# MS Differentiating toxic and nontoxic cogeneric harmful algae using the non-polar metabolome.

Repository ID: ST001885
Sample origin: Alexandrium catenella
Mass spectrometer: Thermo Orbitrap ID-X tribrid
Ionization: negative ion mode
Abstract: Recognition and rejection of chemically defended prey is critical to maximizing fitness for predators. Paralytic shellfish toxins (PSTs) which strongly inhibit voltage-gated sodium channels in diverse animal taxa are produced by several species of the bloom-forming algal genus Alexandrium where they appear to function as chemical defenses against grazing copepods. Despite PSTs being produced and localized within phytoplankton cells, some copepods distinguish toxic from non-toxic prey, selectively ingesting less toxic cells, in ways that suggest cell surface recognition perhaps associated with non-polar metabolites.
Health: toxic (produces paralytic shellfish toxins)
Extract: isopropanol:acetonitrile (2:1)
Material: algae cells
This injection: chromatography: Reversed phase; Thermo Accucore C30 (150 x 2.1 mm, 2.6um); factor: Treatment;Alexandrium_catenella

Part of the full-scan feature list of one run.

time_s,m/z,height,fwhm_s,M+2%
379,1945.977,1.4e5,3,-
379,992.488,1.4e5,4,-
379,977.462,1.1e5,5,-
379,827.514,8.3e4,3,-
380,978.465,1.1e5,3,53
380,1025.467,7.9e4,4,-
380,368.999,7.8e4,6,-
380,370.994,8.0e4,31,-
380,615.045,7.4e4,9,-
381,1569.039,3.0e5,4,50
381,757.543,2.0e5,5,-
381,825.531,1.3e5,6,-
381,1037.731,9.3e4,5,-
381,1481.895,1.3e5,4,44
381,1007.489,1.1e5,2,-
381,383.014,9.0e4,2,-
382,1955.065,1.4e5,9,-
382,250.995,9.8e4,53,-
382,401.005,7.7e4,17,-
383,1147.746,1.6e5,4,-
383,1957.068,1.0e5,9,-
383,1033.438,9.5e4,6,-
384,1348.766,7.6e4,3,-
384,200.859,7.0e4,10,-
384,1016.578,3.4e5,6,-
384,1147.546,2.2e5,4,-
384,1259.749,1.1e5,4,-
384,501.000,9.4e4,22,-
384,1162.565,9.1e4,3,-
384,1111.565,8.7e4,3,-
384,1175.578,8.5e4,3,-
384,1161.562,7.6e4,4,-
384,765.036,7.2e4,16,-
385,1071.715,2.6e5,5,-
385,1028.561,1.5e5,4,32
385,1207.584,1.0e5,2,-
385,1143.571,9.9e4,4,-
385,1031.439,8.5e4,6,-
385,1001.543,3.9e5,5,42
385,173.435,1.5e5,12,-
385,1108.588,1.3e5,3,-
385,1141.686,1.1e5,8,-
385,1123.554,1.0e5,3,-
385,993.635,8.0e4,2,-
385,883.613,7.6e4,2,-
385,1265.672,7.2e4,4,-
386,833.652,3.3e5,5,-
386,1114.815,3.2e5,4,27
386,1384.795,1.3e5,3,-
386,1175.745,9.9e4,3,-
386,1260.752,9.2e4,6,-
386,451.002,8.5e4,30,-
386,1362.965,2.4e5,3,-
386,724.503,2.3e5,3,-
386,1550.018,2.1e5,4,41
386,815.626,2.0e5,4,-
386,683.032,1.2e5,6,-
386,1826.242,1.0e5,3,-
386,611.033,9.6e4,7,-
386,1085.536,9.3e4,3,-
386,262.995,8.1e4,6,-
386,711.027,7.5e4,14,-
387,1211.009,1.9e5,2,-
387,1361.963,1.7e5,3,-
387,173.436,1.1e5,3,-
387,561.016,7.7e4,6,-
387,318.982,7.0e4,26,-
388,1025.586,1.6e5,8,-
388,529.031,9.8e4,21,-
388,415.001,9.1e4,22,-
388,705.510,7.1e4,2,-
388,1236.021,4.0e5,3,41
388,719.532,2.7e5,4,-
388,1606.095,1.6e5,3,102
388,1166.794,9.7e4,3,-
388,1142.689,9.0e4,8,-
388,1235.023,8.9e4,3,-
388,1174.620,8.5e4,2,-
388,495.029,7.7e4,7,-
389,1520.104,4.0e5,3,75
389,927.469,3.4e5,3,34
389,750.518,2.0e5,4,-
389,1011.715,1.5e5,7,-
389,1455.912,1.5e5,3,-
389,629.491,1.3e5,2,-
389,1115.702,1.3e5,3,-
389,481.463,1.2e5,6,-
389,1288.035,3.4e5,3,38
389,975.682,2.6e5,4,-
389,939.694,2.1e5,4,-
389,1261.039,1.5e5,3,-
389,947.662,1.5e5,4,-
389,941.673,1.4e5,6,-
389,719.583,1.4e5,3,-
389,316.948,1.2e5,6,-
389,180.973,1.2e5,6,-
389,755.539,1.1e5,3,-
389,720.586,1.1e5,2,-
389,431.013,1.0e5,4,-
389,305.023,9.6e4,19,-
